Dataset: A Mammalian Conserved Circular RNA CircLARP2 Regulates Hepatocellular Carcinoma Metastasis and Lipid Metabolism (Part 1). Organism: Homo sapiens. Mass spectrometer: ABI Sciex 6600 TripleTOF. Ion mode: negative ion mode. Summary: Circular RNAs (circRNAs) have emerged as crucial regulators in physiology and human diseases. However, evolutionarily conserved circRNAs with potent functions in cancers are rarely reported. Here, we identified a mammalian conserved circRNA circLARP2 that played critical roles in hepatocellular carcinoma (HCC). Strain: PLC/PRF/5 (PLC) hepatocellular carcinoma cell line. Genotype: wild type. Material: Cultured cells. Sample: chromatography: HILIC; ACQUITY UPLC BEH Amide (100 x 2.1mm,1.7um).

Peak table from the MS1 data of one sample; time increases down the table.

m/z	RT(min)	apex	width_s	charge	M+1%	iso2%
954.553	5.15	2.6e3	3	-	-	-
444.084	5.15	2.0e3	5	-	-	-
880.549	5.15	1.1e3	11	-	-	-
141.581	5.15	1.1e3	3	-	-	-
631.044	5.16	7.2e3	19	-	-	-
882.049	5.16	6.5e3	10	-	-	-
1003.067	5.16	6.5e3	6	1	17	-
222.324	5.16	6.4e3	5	-	-	-
809.021	5.16	2.1e3	5	-	-	-
1048.044	5.16	1.7e3	5	-	-	-
713.786	5.16	1.6e3	10	-	-	-
1060.032	5.16	1.6e3	6	-	-	-
783.030	5.16	1.5e3	5	-	-	-
1019.024	5.16	1.4e3	6	-	-	-
1018.979	5.16	1.2e3	10	-	-	-
1151.001	5.16	1.1e3	4	-	-	-
1167.073	5.17	6.7e3	5	-	-	-
448.049	5.17	2.2e3	7	-	-	-
391.040	5.17	1.3e3	6	-	-	-
647.053	5.17	1.2e3	4	-	-	-
802.071	5.18	6.9e3	4	-	-	-
838.549	5.18	4.9e3	7	-	-	-
884.071	5.18	4.8e3	3	-	-	-
1048.084	5.18	2.9e3	3	-	-	-
966.077	5.18	2.5e3	5	-	-	-
1130.074	5.18	2.3e3	5	-	-	-
1153.049	5.18	1.8e3	3	-	-	-
937.025	5.18	1.1e3	6	-	-	-
1121.536	5.18	1.1e3	6	-	-	-
373.008	5.19	8.1e3	5	-	-	-
1044.555	5.19	4.7e3	8	-	-	-
794.538	5.19	4.3e3	12	-	-	-
64.045	5.19	2.2e3	8	-	-	-
1039.748	5.19	2.1e3	7	-	-	-
690.999	5.19	2.0e3	10	-	-	-
1098.384	5.19	1.6e3	7	-	-	-
838.579	5.19	1.6e3	4	-	-	-
263.014	5.20	5.3e3	5	-	-	-
973.528	5.20	4.0e3	4	-	-	-
591.025	5.20	2.9e3	7	-	-	-
958.003	5.20	2.8e3	8	-	-	-
822.989	5.20	2.4e3	5	-	-	-
1055.547	5.20	2.2e3	3	-	-	-
64.030	5.20	1.9e3	8	-	-	-
933.022	5.20	1.6e3	5	-	-	-
1097.740	5.20	1.5e3	6	-	-	-
447.037	5.20	1.1e3	5	-	-	-
780.009	5.20	1.1e3	5	-	-	-
932.522	5.22	3.8e3	6	-	-	-
988.015	5.22	1.1e3	17	-	-	-
1070.726	5.22	1.1e3	6	-	-	-
904.011	5.23	8.9e3	6	-	-	-
410.985	5.23	8.5e3	7	1	16	-
1014.027	5.23	5.9e3	12	-	-	-
891.021	5.23	4.4e3	12	2	69	-
1096.529	5.23	3.5e3	8	-	-	-
1152.734	5.23	3.0e3	5	-	-	-
850.017	5.23	2.3e3	3	2	113	-
79.383	5.23	1.4e3	9	-	-	-
906.012	5.23	1.1e3	3	-	-	-
1015.011	5.23	1.1e3	4	-	-	-
1180.724	5.23	1.0e3	8	-	-	-
467.555	5.24	8.3e3	21	-	-	-
222.328	5.24	7.0e3	12	-	-	-
712.792	5.24	6.6e3	6	-	-	-
1126.530	5.24	3.9e3	6	-	-	-
838.518	5.24	2.7e3	4	-	-	-
1069.010	5.24	2.6e3	4	1	54	-
1179.724	5.24	2.2e3	4	3	204	-
64.037	5.24	1.8e3	8	-	-	-
1019.001	5.24	1.8e3	8	-	-	-
1153.075	5.24	1.8e3	6	-	-	-
921.539	5.24	1.7e3	5	-	-	-
79.579	5.24	1.1e3	6	-	-	-
1168.033	5.24	1.0e3	4	-	-	-
880.531	5.24	1.0e3	6	-	-	-
1096.032	5.25	8.2e3	8	1	19	25
838.041	5.25	8.0e3	8	1	19	-
932.032	5.25	7.6e3	7	-	-	-
712.782	5.25	6.0e3	12	-	-	-
973.023	5.25	6.0e3	10	1	21	-
1137.037	5.25	3.8e3	14	1	37	-
676.077	5.25	3.7e3	4	-	-	-
1014.521	5.25	3.3e3	8	-	-	-
348.059	5.25	2.8e3	6	-	-	-
758.065	5.25	2.7e3	5	-	-	-
876.280	5.25	2.5e3	15	1	42	-
1178.553	5.25	2.4e3	11	2	88	-
63.849	5.25	2.4e3	7	-	-	-
823.018	5.25	2.3e3	3	-	-	-
472.870	5.25	1.9e3	12	-	-	-
637.021	5.25	1.9e3	7	-	-	-
1010.033	5.25	1.5e3	4	-	-	-
650.988	5.25	1.5e3	7	-	-	-
814.015	5.25	1.5e3	5	-	-	-
855.010	5.25	1.5e3	4	-	-	-
1092.015	5.25	1.5e3	9	-	-	-
883.039	5.25	1.5e3	4	-	-	-
1153.028	5.25	1.5e3	5	-	-	-
64.021	5.25	1.5e3	4	-	-	-
783.040	5.25	1.4e3	4	-	-	-
510.027	5.25	1.1e3	5	-	-	-
266.062	5.25	1.1e3	6	-	-	-
965.040	5.25	1.1e3	15	-	-	-
1086.050	5.25	1.1e3	12	-	-	-
64.189	5.25	1.1e3	6	-	-	-
63.870	5.25	1.1e3	7	-	-	-
79.379	5.25	1.1e3	5	-	-	-
1096.995	5.25	1.1e3	6	-	-	-
63.939	5.25	1.1e3	10	-	-	-
879.546	5.26	7.2e3	10	-	-	-
1055.043	5.26	5.2e3	10	-	-	-
1167.562	5.26	4.7e3	9	-	-	-
1178.534	5.26	4.0e3	10	-	-	-
594.063	5.26	2.4e3	6	-	-	-
637.038	5.26	2.2e3	14	-	-	-
550.297	5.26	2.0e3	12	-	-	-
691.010	5.26	2.0e3	6	-	-	-
1070.387	5.26	1.9e3	4	-	-	-
797.546	5.26	1.7e3	4	-	-	-
965.063	5.26	1.3e3	4	-	-	-
926.961	5.26	1.0e3	6	-	-	-
619.014	5.27	3.1e3	8	1	64	-
1097.714	5.27	2.9e3	6	3	118	-
1152.389	5.27	2.6e3	5	-	-	-
1128.051	5.27	2.4e3	5	-	-	-
1039.762	5.27	2.3e3	4	-	-	-
838.005	5.27	2.3e3	5	-	-	-
63.853	5.27	2.2e3	5	-	-	-
921.555	5.27	2.1e3	3	-	-	-
187.021	5.27	2.0e3	10	-	-	-
373.004	5.27	1.8e3	4	-	-	-
555.023	5.27	1.5e3	11	-	-	-
883.053	5.27	1.5e3	14	-	-	-
679.032	5.27	1.5e3	6	-	-	-
1168.066	5.27	1.3e3	9	-	-	-
647.044	5.27	1.1e3	5	-	-	-
958.990	5.27	1.0e3	5	-	-	-
63.952	5.27	1.0e3	10	-	-	-
390.031	5.28	6.0e3	5	-	-	-
850.032	5.28	2.7e3	6	2	54	-
184.058	5.28	2.4e3	7	-	-	-
512.068	5.28	2.2e3	4	-	-	-
783.021	5.28	2.1e3	10	-	-	-
1015.028	5.28	1.6e3	6	-	-	-
568.003	5.28	1.5e3	9	-	-	-
606.077	5.28	1.2e3	6	-	-	-
79.391	5.28	1.2e3	6	-	-	-
974.034	5.28	1.1e3	11	-	-	-
977.025	5.29	4.3e3	13	-	-	-
1128.033	5.29	2.3e3	6	-	-	-
545.018	5.29	1.5e3	6	-	-	-
143.510	5.29	1.4e3	6	-	-	-
866.027	5.29	1.2e3	7	-	-	-
1121.519	5.29	1.2e3	4	-	-	-
472.884	5.29	1.2e3	7	-	-	-
1152.015	5.29	1.1e3	10	-	-	-
896.019	5.29	1.1e3	8	1	90	-
1059.047	5.30	3.3e3	6	1	57	-
463.010	5.30	3.2e3	14	-	-	-
1172.978	5.30	2.7e3	3	-	-	-
861.999	5.30	1.9e3	8	-	-	-
758.077	5.30	1.7e3	5	-	-	-
702.025	5.30	1.7e3	13	-	-	-
226.028	5.30	1.4e3	6	-	-	-
978.007	5.30	1.3e3	4	-	-	-
947.033	5.30	1.2e3	12	-	-	-
770.056	5.30	1.1e3	9	-	-	-
906.017	5.30	1.1e3	13	-	-	-
688.092	5.30	1.1e3	4	-	-	-
619.022	5.31	3.4e3	14	-	-	-
732.009	5.31	2.8e3	4	1	55	-
976.991	5.31	2.7e3	6	-	-	-
1182.995	5.31	2.1e3	6	1	40	-
468.564	5.31	2.0e3	4	-	-	-
694.048	5.31	1.3e3	8	-	-	-
1047.039	5.31	1.1e3	7	-	-	-
1107.998	5.31	1.1e3	4	-	-	-
225.987	5.31	1.1e3	7	-	-	-
362.979	5.32	6.3e3	4	-	-	-
280.982	5.32	4.2e3	4	-	-	-
526.984	5.32	4.2e3	6	-	-	-
987.025	5.32	3.4e3	8	-	-	-
608.990	5.32	3.2e3	19	-	-	-
936.997	5.32	2.6e3	13	-	-	-
444.989	5.32	2.6e3	6	-	-	-
814.025	5.32	1.6e3	10	-	-	-
637.051	5.32	1.5e3	4	-	-	-
896.008	5.32	1.4e3	13	-	-	-
774.983	5.32	1.1e3	3	-	-	-
610.995	5.32	1.1e3	12	-	-	-
939.001	5.32	1.1e3	5	-	-	-
876.241	5.32	1.1e3	3	-	-	-
813.993	5.33	1.3e3	4	-	-	-
209.999	5.33	1.0e3	8	-	-	-
1020.006	5.33	1.0e3	4	1	89	-
299.033	5.33	1.0e3	9	-	-	-
1040.990	5.33	1.0e3	8	-	-	-
1122.993	5.33	1.0e3	8	-	-	-
879.556	5.34	4.2e3	4	-	-	-
